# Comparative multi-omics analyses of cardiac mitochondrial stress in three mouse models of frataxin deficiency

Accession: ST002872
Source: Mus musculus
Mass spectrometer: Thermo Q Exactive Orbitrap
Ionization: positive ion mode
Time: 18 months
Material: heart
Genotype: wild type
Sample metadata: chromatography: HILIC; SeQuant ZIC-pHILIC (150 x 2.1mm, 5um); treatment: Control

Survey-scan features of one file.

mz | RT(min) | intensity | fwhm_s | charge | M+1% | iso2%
274.092 | 8.51 | 2.8e4 | 6 | - | - | -
324.129 | 8.51 | 2.8e4 | 5 | - | - | -
153.102 | 8.51 | 2.4e4 | 12 | - | - | -
760.219 | 8.51 | 2.3e4 | 80 | - | - | -
204.993 | 8.51 | 2.2e4 | 13 | - | - | -
235.066 | 8.53 | 9.0e4 | 14 | - | - | -
104.111 | 8.53 | 7.2e4 | 15 | - | - | -
257.048 | 8.53 | 7.1e4 | 8 | - | - | -
146.019 | 8.53 | 5.9e4 | 33 | - | - | -
229.183 | 8.53 | 5.5e4 | 10 | - | - | -
319.054 | 8.53 | 5.4e4 | 27 | - | - | -
155.118 | 8.53 | 3.4e4 | 20 | - | - | -
123.941 | 8.53 | 3.4e4 | 13 | - | - | -
189.970 | 8.53 | 2.9e4 | 15 | - | - | -
107.070 | 8.53 | 2.8e4 | 9 | - | - | -
165.925 | 8.53 | 2.7e4 | 4 | - | - | -
292.102 | 8.53 | 2.7e4 | 6 | - | - | -
346.111 | 8.53 | 2.6e4 | 10 | - | - | -
214.996 | 8.53 | 2.4e4 | 10 | - | - | -
191.103 | 8.55 | 1.8e5 | 9 | - | - | -
197.981 | 8.55 | 3.5e4 | 10 | - | - | -
265.052 | 8.55 | 3.4e4 | 12 | - | - | -
120.065 | 8.55 | 3.3e4 | 7 | - | - | -
192.944 | 8.55 | 3.2e4 | 6 | - | - | -
113.060 | 8.55 | 2.7e4 | 75 | - | - | -
107.967 | 8.57 | 1.6e5 | 20 | - | - | -
227.069 | 8.57 | 6.6e4 | 45 | - | - | -
148.993 | 8.57 | 6.6e4 | 23 | - | - | -
241.049 | 8.57 | 6.1e4 | 92 | - | - | -
267.110 | 8.57 | 5.3e4 | 10 | - | - | -
125.083 | 8.57 | 5.1e4 | 7 | - | - | -
279.093 | 8.57 | 3.9e4 | 62 | - | - | -
202.056 | 8.57 | 3.8e4 | 68 | - | - | -
758.220 | 8.57 | 3.8e4 | 28 | - | - | -
70.063 | 8.57 | 3.3e4 | 9 | - | - | -
208.081 | 8.57 | 2.7e4 | 11 | - | - | -
141.066 | 8.59 | 2.4e5 | 10 | - | - | -
142.086 | 8.59 | 1.5e5 | 11 | - | - | -
114.055 | 8.59 | 5.9e4 | 10 | - | - | -
228.232 | 8.59 | 5.1e4 | 93 | - | - | -
392.148 | 8.59 | 4.8e4 | 10 | - | - | -
258.991 | 8.59 | 4.7e4 | 5 | - | - | -
226.073 | 8.59 | 4.0e4 | 12 | - | - | -
200.023 | 8.59 | 3.7e4 | 17 | - | - | -
72.080 | 8.61 | 1.7e5 | 7 | - | - | -
230.167 | 8.61 | 9.6e4 | 9 | - | - | -
253.067 | 8.61 | 4.0e4 | 5 | - | - | -
316.025 | 8.61 | 3.7e4 | 6 | - | - | -
286.996 | 8.61 | 3.4e4 | 19 | - | - | -
83.057 | 8.61 | 2.9e4 | 7 | - | - | -
183.061 | 8.63 | 2.0e5 | 41 | - | - | -
197.059 | 8.63 | 9.4e4 | 7 | - | - | -
190.144 | 8.63 | 9.3e4 | 9 | - | - | -
224.088 | 8.63 | 6.2e4 | 15 | - | - | -
174.013 | 8.63 | 3.7e4 | 7 | - | - | -
222.055 | 8.65 | 1.8e5 | 126 | - | - | -
143.081 | 8.65 | 6.0e4 | 51 | - | - | -
229.061 | 8.65 | 5.9e4 | 11 | - | - | -
392.287 | 8.65 | 4.6e4 | 10 | - | - | -
124.024 | 8.67 | 1.2e5 | 91 | - | - | -
242.115 | 8.67 | 6.8e4 | 11 | - | - | -
168.945 | 8.67 | 4.2e4 | 10 | - | - | -
411.009 | 8.67 | 3.7e4 | 17 | - | - | -
335.111 | 8.67 | 3.2e4 | 10 | - | - | -
247.004 | 8.69 | 3.5e5 | 43 | 1 | 12 | 17
206.027 | 8.69 | 2.5e5 | 53 | - | - | -
173.092 | 8.69 | 8.0e4 | 6 | - | - | -
369.213 | 8.69 | 6.0e4 | 14 | - | - | -
140.002 | 8.69 | 6.0e4 | 61 | - | - | -
126.091 | 8.69 | 4.0e4 | 4 | - | - | -
208.025 | 8.69 | 3.5e4 | 24 | - | - | -
104.992 | 8.71 | 2.0e5 | 192 | - | - | -
329.006 | 8.71 | 1.3e5 | 22 | 1 | 19 | -
184.045 | 8.71 | 1.0e5 | 44 | - | - | -
316.067 | 8.71 | 7.7e4 | 35 | - | - | -
136.021 | 8.71 | 4.7e4 | 6 | - | - | -
85.027 | 8.71 | 2.4e4 | 9 | - | - | -
162.129 | 8.73 | 2.1e5 | 6 | - | - | -
146.081 | 8.73 | 9.9e4 | 9 | - | - | -
122.081 | 8.75 | 2.5e5 | 11 | - | - | -
162.094 | 8.75 | 1.2e5 | 14 | - | - | -
343.233 | 8.75 | 8.4e4 | 9 | - | - | -
390.259 | 8.75 | 6.9e4 | 9 | - | - | -
185.098 | 8.78 | 1.4e5 | 12 | - | - | -
162.614 | 8.78 | 8.9e4 | 10 | - | - | -
85.028 | 8.78 | 7.2e4 | 6 | - | - | -
102.091 | 8.80 | 1.8e5 | 14 | - | - | -
103.039 | 8.80 | 1.7e5 | 11 | - | - | -
144.065 | 8.80 | 1.5e5 | 15 | - | - | -
186.995 | 8.80 | 5.9e4 | 17 | - | - | -
200.068 | 8.82 | 1.8e5 | 10 | - | - | -
316.080 | 8.82 | 7.4e4 | 30 | - | - | -
398.070 | 8.82 | 3.0e4 | 20 | - | - | -
319.259 | 8.84 | 3.1e5 | 7 | - | - | -
345.199 | 8.84 | 2.9e5 | 7 | - | - | -
506.305 | 8.84 | 1.9e5 | 4 | - | - | -
125.021 | 8.84 | 9.9e4 | 5 | - | - | -
285.129 | 8.84 | 9.1e4 | 6 | - | - | -
182.115 | 8.86 | 2.1e5 | 12 | - | - | -
263.232 | 8.88 | 3.3e5 | 6 | - | - | -
